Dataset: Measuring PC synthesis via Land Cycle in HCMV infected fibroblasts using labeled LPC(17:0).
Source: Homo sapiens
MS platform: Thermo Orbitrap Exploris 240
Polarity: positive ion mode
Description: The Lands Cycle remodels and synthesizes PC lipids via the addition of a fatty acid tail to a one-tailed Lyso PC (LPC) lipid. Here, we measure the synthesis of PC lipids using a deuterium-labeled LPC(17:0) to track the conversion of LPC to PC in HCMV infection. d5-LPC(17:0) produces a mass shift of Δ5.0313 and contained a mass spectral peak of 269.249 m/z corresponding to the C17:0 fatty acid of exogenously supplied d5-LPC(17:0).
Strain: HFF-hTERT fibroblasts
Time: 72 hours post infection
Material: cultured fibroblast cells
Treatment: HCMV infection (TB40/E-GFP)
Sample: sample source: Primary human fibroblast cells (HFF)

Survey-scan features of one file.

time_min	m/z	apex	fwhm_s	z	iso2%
6.61	736.6088	1.5e5	39	-	-
6.62	601.5222	1.0e6	35	1	-
6.62	818.5909	4.7e5	5	1	-
6.62	882.5161	3.3e5	5	-	-
6.62	823.5457	3.0e5	7	1	-
6.62	938.6694	3.0e5	5	1	-
6.62	548.5036	2.0e5	7	-	-
6.62	404.2067	1.6e5	19	-	-
6.62	714.5881	1.5e5	27	-	-
6.63	710.4733	3.9e5	7	1	-
6.63	736.4905	3.1e5	5	1	-
6.63	447.3468	2.0e5	7	-	-
6.63	542.4493	1.9e5	23	-	-
6.63	761.2206	1.8e5	11	-	-
6.63	726.6597	9.5e4	6	-	-
6.64	795.5495	1.8e5	6	-	-
6.64	590.5356	1.7e5	7	-	-
6.64	786.6241	1.7e5	24	-	-
6.64	875.4980	1.4e5	5	-	-
6.65	512.5037	5.4e5	6	1	-
6.65	881.5126	5.3e5	6	-	-
6.65	589.4855	9.9e4	11	-	-
6.66	572.4884	7.0e5	67	1	-
6.66	716.5654	4.1e5	4	1	-
6.66	712.4920	4.0e5	4	1	-
6.66	738.5487	3.7e5	6	-	-
6.66	760.6090	2.9e5	36	1	-
6.66	1188.9639	2.5e5	31	-	-
6.66	673.6078	2.4e5	22	-	-
6.66	1342.9273	2.1e5	19	-	-
6.66	782.4936	2.0e5	11	-	-
6.66	676.5272	2.0e5	7	-	-
6.66	699.5636	2.0e5	5	-	-
6.66	557.4522	2.0e5	5	-	-
6.66	1104.8714	2.0e5	29	-	-
6.66	513.4151	1.9e5	29	-	-
6.66	965.6178	1.9e5	22	-	-
6.66	1250.9579	1.8e5	5	-	-
6.66	598.5119	1.8e5	25	-	-
6.66	722.5688	1.8e5	4	-	-
6.66	916.5915	1.5e5	4	1	-
6.66	1227.8127	1.5e5	7	-	-
6.66	1278.9898	1.3e5	19	-	-
6.66	466.2588	1.3e5	8	-	-
6.66	394.3468	1.1e5	10	-	-
6.67	634.5406	3.8e5	37	-	-
6.67	766.5382	3.8e5	6	1	-
6.67	820.5089	3.4e5	8	1	-
6.67	715.5739	3.0e5	9	-	-
6.67	1209.7844	2.7e5	4	1	-
6.67	871.5692	2.2e5	2	-	-
6.67	455.4001	1.4e5	9	-	-
6.67	675.6319	1.3e5	8	-	-
6.68	696.6138	1.5e5	4	-	-
6.68	398.3629	1.3e5	7	-	-
6.70	907.5287	6.1e5	6	-	-
6.70	720.6331	2.0e5	5	-	-
6.70	342.9973	1.9e5	3	-	-
6.70	789.6430	1.5e5	3	-	-
6.71	373.0443	7.2e5	4	1	-
6.71	466.1405	4.6e5	4	-	-
6.71	964.6850	4.1e5	9	1	-
6.71	371.0648	4.0e5	3	-	-
6.71	401.0754	3.8e5	4	-	-
6.71	225.0429	3.6e5	4	-	-
6.71	433.0828	3.5e5	4	-	-
6.71	522.5967	2.8e5	6	-	-
6.72	357.0129	4.4e5	4	-	-
6.72	355.0700	3.0e5	5	-	-
6.72	864.6412	2.2e5	3	-	-
6.72	227.0222	1.6e5	3	-	-
6.72	805.6378	1.4e5	6	-	-
6.73	721.5859	6.9e5	6	1	-
6.73	743.5412	5.7e5	10	-	-
6.73	908.5326	3.9e5	4	-	-
6.73	489.1461	3.7e5	5	-	-
6.73	602.4886	3.1e5	63	-	-
6.73	447.0991	1.7e5	4	-	-
6.74	766.5568	7.8e5	3	1	-
6.74	1235.7988	5.5e5	6	1	-
6.74	691.5745	5.1e5	5	1	-
6.74	676.4910	4.3e5	6	1	-
6.74	771.5154	4.0e5	5	-	-
6.74	933.5451	2.9e5	14	-	-
6.74	662.5124	2.4e5	7	-	-
6.74	781.6386	1.7e5	11	-	-
6.74	437.2721	1.3e5	4	-	-
6.75	664.5269	5.9e5	5	1	-
6.75	707.4905	3.8e5	6	-	-
6.75	632.5279	3.5e5	4	-	-
6.75	800.6183	3.1e5	4	-	-
6.75	1127.9470	3.0e5	19	-	-
6.75	651.5347	2.5e5	3	-	-
6.75	749.5325	2.0e5	4	-	-
6.76	742.5383	1.0e6	12	-	-
6.76	762.5046	6.2e5	5	-	-
6.76	585.4839	3.6e5	16	-	-
6.76	1590.1282	2.9e5	5	-	-
6.77	532.4477	5.3e5	41	-	-
6.77	787.5276	5.1e5	9	-	-
